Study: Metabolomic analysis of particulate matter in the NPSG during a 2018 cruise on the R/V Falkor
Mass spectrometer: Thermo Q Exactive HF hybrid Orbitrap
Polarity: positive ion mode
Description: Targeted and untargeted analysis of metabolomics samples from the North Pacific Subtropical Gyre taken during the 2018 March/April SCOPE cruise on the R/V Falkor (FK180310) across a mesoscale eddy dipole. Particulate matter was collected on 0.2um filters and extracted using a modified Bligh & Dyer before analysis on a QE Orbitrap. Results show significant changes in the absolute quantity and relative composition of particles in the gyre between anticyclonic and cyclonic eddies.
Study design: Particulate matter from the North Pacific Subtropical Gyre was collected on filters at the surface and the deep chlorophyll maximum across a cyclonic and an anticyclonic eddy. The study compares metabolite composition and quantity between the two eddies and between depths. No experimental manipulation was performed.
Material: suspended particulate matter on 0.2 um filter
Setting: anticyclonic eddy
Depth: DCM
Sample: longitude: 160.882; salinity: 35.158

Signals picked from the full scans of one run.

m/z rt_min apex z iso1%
261.946 20.07 1.1e5 - -
221.987 20.07 8.5e4 - -
219.989 20.08 2.7e5 - -
220.920 20.08 1.8e5 - -
196.974 20.08 7.9e4 - -
224.950 20.08 4.6e4 - -
194.941 20.08 4.2e4 - -
245.935 20.10 1.0e5 - -
80.980 20.11 2.5e5 - -
98.991 20.11 1.8e5 - -
245.969 20.11 7.1e4 - -
103.087 20.11 6.2e4 - -
204.942 20.11 6.1e4 - -
82.978 20.11 4.8e4 - -
249.185 20.11 4.6e4 - -
180.960 20.11 4.5e4 - -
149.060 20.11 4.3e4 - -
177.055 20.11 4.2e4 - -
219.956 20.11 4.0e4 - -
178.963 20.13 1.5e5 - -
222.953 20.13 1.2e5 - -
89.108 20.13 1.0e5 - -
289.958 20.13 5.3e4 - -
179.964 20.13 4.4e4 - -
140.017 20.14 1.3e5 - -
246.932 20.14 1.2e5 - -
165.031 20.14 8.5e4 - -
78.956 20.14 8.2e4 - -
95.049 20.14 6.9e4 - -
136.022 20.14 5.5e4 - -
190.924 20.14 4.0e4 - -
260.912 20.16 2.4e5 - -
218.955 20.16 1.5e5 - -
220.990 20.16 7.1e4 - -
99.532 20.16 7.0e4 - -
614.794 20.16 6.3e4 - -
223.953 20.16 3.4e4 - -
177.976 20.17 6.2e4 - -
300.905 20.19 1.2e5 - -
123.010 20.19 9.6e4 - -
288.924 20.19 8.9e4 - -
310.906 20.19 8.8e4 - -
122.072 20.19 7.0e4 - -
286.924 20.20 1.4e5 - -
376.878 20.20 1.4e5 - -
121.966 20.20 1.1e5 - -
174.947 20.20 1.1e5 - -
352.896 20.20 1.0e5 - -
81.981 20.20 4.9e4 - -
112.087 20.20 4.2e4 - -
163.996 20.21 6.1e4 - -
123.965 20.21 4.8e4 - -
253.917 20.23 1.2e5 - -
84.056 20.23 7.8e4 - -
172.133 20.23 6.7e4 - -
138.983 20.23 6.5e4 - -
285.961 20.23 5.2e4 - -
214.939 20.24 2.4e5 - -
482.842 20.24 2.4e5 - -
165.012 20.24 1.3e5 - -
392.855 20.24 1.3e5 - -
326.884 20.24 1.2e5 - -
458.827 20.24 8.7e4 - -
366.876 20.24 7.1e4 - -
550.812 20.24 6.8e4 - -
141.001 20.24 6.4e4 - -
285.928 20.26 1.4e5 - -
150.001 20.26 8.0e4 - -
180.940 20.26 6.5e4 - -
396.865 20.26 6.4e4 - -
269.897 20.26 4.2e4 - -
212.033 20.27 7.8e4 - -
295.152 20.27 7.5e4 - -
118.123 20.27 5.7e4 - -
498.820 20.27 5.5e4 - -
105.043 20.29 2.0e5 - -
80.948 20.29 8.8e4 - -
269.136 20.29 7.7e4 - -
285.131 20.29 6.1e4 - -
209.079 20.29 5.5e4 - -
608.795 20.30 1.0e5 - -
417.872 20.30 1.0e5 - -
386.875 20.30 7.0e4 - -
294.874 20.30 6.8e4 - -
360.896 20.30 4.9e4 - -
102.128 20.30 4.6e4 - -
311.146 20.32 1.2e5 - -
548.815 20.33 1.9e5 - -
74.061 20.33 1.5e5 - -
418.847 20.33 1.4e5 - -
187.978 20.33 9.1e4 - -
271.115 20.33 8.2e4 - -
483.844 20.33 8.1e4 - -
237.147 20.33 7.6e4 - -
91.543 20.33 6.9e4 - -
313.997 20.33 6.9e4 - -
254.932 20.35 2.0e5 - -
352.876 20.35 1.7e5 - -
188.948 20.35 1.1e5 - -
189.958 20.35 9.9e4 - -
467.848 20.35 8.8e4 - -
615.798 20.35 6.6e4 - -
374.891 20.35 5.9e4 - -
670.757 20.35 5.8e4 - -
294.952 20.36 2.2e5 - -
148.967 20.36 1.2e5 - -
647.778 20.36 8.0e4 - -
564.831 20.36 6.8e4 - -
234.077 20.38 1.1e5 - -
211.094 20.38 8.5e4 - -
128.817 20.38 8.0e4 - -
485.827 20.39 1.0e5 - -
235.850 20.39 1.0e5 - -
391.866 20.39 8.2e4 - -
75.056 20.39 8.0e4 - -
142.967 20.41 1.2e5 - -
119.090 20.41 8.6e4 - -
215.093 20.42 2.1e5 - -
382.867 20.42 1.8e5 - -
229.950 20.42 1.5e5 - -
103.051 20.42 1.1e5 - -
497.830 20.42 9.9e4 - -
480.848 20.42 8.8e4 - -
216.086 20.42 8.7e4 - -
95.049 20.42 6.3e4 - -
454.843 20.44 2.0e5 - -
426.851 20.44 1.8e5 - -
654.779 20.44 1.3e5 - -
113.071 20.44 9.3e4 - -
443.905 20.44 7.1e4 - -
186.912 20.44 6.3e4 - -
128.876 20.45 1.5e5 - -
478.341 20.45 1.4e5 2 52
254.914 20.45 1.1e5 - -
524.813 20.45 1.1e5 - -
475.874 20.45 1.1e5 - -
593.807 20.45 9.8e4 - -
60.056 20.47 9.6e4 - -
692.751 20.47 7.9e4 - -
442.863 20.48 2.5e5 - -
116.071 20.48 1.5e5 - -
98.072 20.48 1.4e5 - -
506.835 20.48 1.4e5 - -
163.978 20.48 1.2e5 - -
630.776 20.48 8.6e4 - -
233.991 20.50 8.4e4 - -
292.876 20.51 2.5e5 - -
843.803 20.51 1.1e5 - -
664.849 20.51 1.1e5 - -
626.294 20.51 8.0e4 - -
84.056 20.51 7.2e4 - -
438.865 20.53 2.7e5 - -
102.975 20.53 1.2e5 - -
488.832 20.54 2.6e5 - -
84.964 20.54 1.5e5 - -
236.072 20.54 1.2e5 - -
188.948 20.54 9.7e4 - -
97.077 20.54 6.9e4 - -
761.794 20.56 1.4e5 - -
835.755 20.56 1.3e5 - -
562.327 20.56 7.5e4 - -
544.829 20.57 1.9e5 - -
743.749 20.57 1.5e5 1 75
98.072 20.57 1.4e5 - -
83.536 20.57 1.2e5 - -
866.718 20.57 9.3e4 - -
514.834 20.57 9.1e4 - -
255.120 20.57 8.6e4 - -
285.131 20.57 8.4e4 - -
90.526 20.59 1.3e5 - -
103.051 20.59 1.2e5 - -
83.038 20.59 1.1e5 - -
111.040 20.60 1.8e5 - -
332.869 20.60 1.2e5 - -
271.115 20.60 9.5e4 - -
125.071 20.60 7.8e4 - -
227.315 20.62 2.0e5 - -
398.841 20.62 1.6e5 - -
253.932 20.62 1.5e5 - -
784.741 20.62 1.5e5 - -
227.971 20.62 1.5e5 - -
211.952 20.62 1.1e5 - -
467.349 20.62 1.0e5 - -
638.778 20.63 2.4e5 - -
425.853 20.63 2.2e5 - -
209.942 20.63 1.1e5 - -
708.812 20.63 9.4e4 - -
101.071 20.63 8.6e4 - -
677.312 20.65 1.6e5 - -
334.899 20.65 1.6e5 - -
188.948 20.65 1.0e5 - -
593.806 20.65 1.0e5 - -
508.830 20.66 2.3e5 - -
790.823 20.66 1.3e5 - -
657.301 20.66 1.1e5 - -
129.063 20.68 1.8e5 - -
421.870 20.68 1.2e5 - -
128.878 20.68 1.2e5 - -
267.121 20.68 1.2e5 - -
129.031 20.71 2.5e5 - -
